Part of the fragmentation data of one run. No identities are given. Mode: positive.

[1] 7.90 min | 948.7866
strong (>30%): 948.7769
medium (5-30%): 601.5192 877.7303 879.7495 895.7352 913.7457
weak (<5%): 489.3610 493.3914 531.4069 557.4446 597.4884 603.5353 613.4800 615.4984 617.5097 618.5173 619.5361 631.4927 633.5018 633.5256 635.5233 757.6140 771.6024 781.6438 795.6558 897.7528 913.6750 931.7560

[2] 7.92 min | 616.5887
strong (>30%): 581.5334
medium (5-30%): 314.2768 315.2804 316.2829 317.2855 340.2916 341.2967 342.2984 343.3011 579.5255 599.5399
weak (<5%): 313.2685 339.2881 580.5204 580.5387 599.5630

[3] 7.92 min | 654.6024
strong (>30%): 381.3008 382.3044 383.3065 549.4785 577.5140
medium (5-30%): 59.0634 353.2682 354.2720 355.2759 356.2904 357.2928 380.2874 409.3371 410.3391 411.3384 437.3534 439.3698 520.4443 521.4468 548.4778 581.2379 637.2999 637.5369
weak (<5%): 220.2112 238.2265 339.2872 465.3708 576.5137

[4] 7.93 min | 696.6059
strong (>30%): 423.3079 577.5189 581.5420
medium (5-30%): 102.0922 102.1311 339.2859 397.2946 549.4962 579.5382
weak (<5%): 88.1125 265.2544 397.2669 425.3347 439.3502 440.3315 451.3383 580.5405 636.4791

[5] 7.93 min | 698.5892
strong (>30%): 425.3236 577.5165 698.5991
medium (5-30%): 102.0941 339.2884 381.3005 551.4985 577.5726 579.5231
weak (<5%): 104.0714 313.2828 397.3097 424.3383 453.3660 549.5021 579.5432 663.5627

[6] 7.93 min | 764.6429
strong (>30%): 579.5355 764.6385
medium (5-30%): 465.3578 467.3772 491.3708 493.3870 573.4859 575.5023
weak (<5%): 170.0974 311.2586 337.2704 519.4030 547.4662 591.5015 603.5295 747.6006 747.6369

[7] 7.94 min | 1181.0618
strong (>30%): 313.2747 339.2909 551.5034 577.5192 612.5558
medium (5-30%): 309.2764 586.5365 595.5283 1163.8163 1181.0599
weak (<5%): 310.2892 520.4243 569.5240 578.5193 1162.9023 1172.3091

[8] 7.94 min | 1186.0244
strong (>30%): 591.4998 617.5120
medium (5-30%): 682.6753 1168.8323 1186.0291
weak (<5%): 1168.7888

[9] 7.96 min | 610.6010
strong (>30%): 313.2752 337.2740 575.5004
medium (5-30%): 311.2556 339.2899 593.5103
weak (<5%): 263.2362 263.2519 355.0712 577.5173

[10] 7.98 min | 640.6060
strong (>30%): 339.2909 340.2943 341.2975 605.5417
medium (5-30%): 623.5535
weak (<5%): 603.5352 604.5376

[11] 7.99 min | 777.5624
strong (>30%): 309.2815 478.3607 479.3757 480.3704 503.3605 503.3862 504.3767 506.3932 602.5222 760.6171 777.5687
medium (5-30%): 121.1027 133.0881 263.2377 477.3474 505.3920 548.4568 576.5161 576.5292 601.5009 601.5453 634.5122 760.5877
weak (<5%): 141.0921 477.3690 579.5338 580.5399 601.5188

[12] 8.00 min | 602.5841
strong (>30%): 262.2522 567.5231 602.5836
medium (5-30%): 236.2368 264.2699 313.2731 314.2778 315.2797 327.2889 328.2903 329.2956 584.5795
weak (<5%): 224.2353 250.2527 252.2645 254.2498 270.2346 272.2451 280.2675 300.2580 340.3586 341.3032 361.2768 362.2796 566.5294 572.5788 585.5372

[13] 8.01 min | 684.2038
strong (>30%): 429.0881 684.2016
medium (5-30%): 221.0847 341.0182 355.0689
weak (<5%): 73.0484 147.0656 207.0324 267.0006 281.0492 295.1046 324.9871 400.9830 415.0378 445.1295 475.0060 489.0565

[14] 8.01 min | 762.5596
strong (>30%): 309.2765 573.4862 577.5198
medium (5-30%): 155.1050 184.0743 265.2588 461.3311 463.3383 463.3592 465.3569 489.3473 489.3643 491.3612 573.5276 577.5424 702.5303 745.5809 745.6360
weak (<5%): 163.1518 185.0786 311.2612 337.2731 463.3300 467.4322 506.3867 601.5183 744.6400 745.6059

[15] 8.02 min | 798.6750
strong (>30%): 465.3564 763.6454 798.6761
medium (5-30%): 439.3426 467.3758 467.4007 493.3892 495.4117 507.3908 521.4677 523.4802 549.4813 551.4940 577.5256 721.5887 780.6844 781.6416
weak (<5%): 283.2730 311.2569 313.2746 479.3823 481.3543 499.3920 534.4148 579.5123 600.6048 618.5994 745.6359

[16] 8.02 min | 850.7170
strong (>30%): 815.6821 850.7080
medium (5-30%): 521.4579 523.4748 533.4230 559.4347 575.5059 577.4496 587.4643 615.4989 797.6638 833.6875
weak (<5%): 184.0749 275.2002 277.2126 479.3775 491.3763 535.4321 549.4910 551.4276 561.4490 577.5199 589.4875 605.4660 633.5129 691.5612 709.6129 799.6754

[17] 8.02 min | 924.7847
strong (>30%): 855.7434 924.7816
medium (5-30%): 453.3600 467.3750 477.3593 491.3729 505.3909 575.5005 599.5039 615.4987 633.5073 729.6047 747.6120 761.6252 853.7314 871.7355 889.7394
weak (<5%): 263.2359 313.2747 481.3900 577.5156 591.4970 592.4985 593.5080 632.4954 715.5862 731.6508 743.6134

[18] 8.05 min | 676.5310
strong (>30%): 197.0812 493.4242 641.5536 659.5297 676.5359
medium (5-30%): 175.1402 189.1563 327.2903 453.3978 509.3501 659.4846 659.5626
weak (<5%): 149.1260 251.1304 383.3100 641.4759 641.5295

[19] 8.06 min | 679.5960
strong (>30%): 381.3008 382.3050 407.3165 408.3205 574.4920
medium (5-30%): 59.0628 263.2387 379.2848 380.2895 492.4155 573.4900 602.5235 662.5419
weak (<5%): 245.2274 264.2419 464.3830 490.3995 546.4618 601.5225 644.5334

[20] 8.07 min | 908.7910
strong (>30%): 855.7427
medium (5-30%): 599.5036 616.5016 617.5077 873.7463
weak (<5%): 575.5042 576.4996 577.5059 591.4887 592.5101 593.5090 603.5402 619.5231 890.7083 891.7674

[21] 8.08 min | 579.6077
strong (>30%): 266.2847 267.2874 561.5800
medium (5-30%): 284.2928 285.2993 312.3269 313.3301 337.2751 561.5291
weak (<5%): 311.2583

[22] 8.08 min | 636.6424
strong (>30%): 601.5174 636.6418
medium (5-30%): 59.0630 337.2747 339.2899 618.6080 619.5308
weak (<5%): 265.2654 353.2972 357.3011 363.2792 545.5079 578.5905 619.5065 619.5817

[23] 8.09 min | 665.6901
strong (>30%): 630.5541
medium (5-30%): 337.2740 338.2779 339.2906 340.2929 365.3042 366.3083 367.3214 368.3244 648.5633

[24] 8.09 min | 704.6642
strong (>30%): 704.6620
medium (5-30%): 59.0636 381.2973 384.3299 407.3055 489.3826
weak (<5%): 81.0771 121.1022 184.0780 262.2523 303.2276 309.2755 309.2925 314.2468 381.3086 407.3251 409.3270 461.3612 489.3998 517.4272 573.4920 589.5323 628.5682 644.5316 687.5546

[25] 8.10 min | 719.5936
strong (>30%): 59.0638 319.1970 321.2093 659.4918
medium (5-30%): 262.2471 309.2676 309.2834 310.2856 323.2325 375.2205 377.2316 463.3402 523.4750 545.4742 602.5719 604.5394 628.6005

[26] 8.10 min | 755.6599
strong (>30%): 720.6214 755.6548
medium (5-30%): 340.2880 456.3748 463.3833 468.4099 481.3857 482.3949 494.4292 550.4971 577.5231 578.5226 720.6559 738.5875 738.6157 738.6385
weak (<5%): 59.0618 284.2672 314.2780 438.3577 455.3707 465.4050 466.4037 481.3517 522.4477 550.4681 578.5483 670.5411

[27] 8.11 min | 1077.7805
strong (>30%): 1077.7850
medium (5-30%): 283.2658 309.2817 1069.2593
weak (<5%): 291.2659 726.4297 1017.6917

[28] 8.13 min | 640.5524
strong (>30%): 605.5437 640.5581
medium (5-30%): 339.2875 340.2948 341.2995 342.3109 355.2847 367.2859 369.3016 381.3026 535.4736
weak (<5%): 337.2739 338.2801 343.3122 353.2696 383.3184 395.3161 409.3352 549.4884 563.5051 604.5388 622.6144 623.5536

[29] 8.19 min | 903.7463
strong (>30%): 868.7071 886.7211
medium (5-30%): 277.2165 573.4958 574.4957 575.5089 576.5107 586.4537 587.4697 588.4704 589.4774 590.4899 591.5026 592.5031 603.4618 604.4651 611.4750 612.4705 613.4843 614.4850 629.4754 630.4818 744.5914 850.6909 850.7224 885.6912 885.7399
weak (<5%): 618.5232

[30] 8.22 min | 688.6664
strong (>30%): 341.3038 688.6680
medium (5-30%): 59.0649 215.1853 295.2442 313.2550 387.2944 600.4956 653.5495 671.5538 671.5788
weak (<5%): 197.1294 211.1468 213.1596 217.1940 229.1564 267.2052 271.2402

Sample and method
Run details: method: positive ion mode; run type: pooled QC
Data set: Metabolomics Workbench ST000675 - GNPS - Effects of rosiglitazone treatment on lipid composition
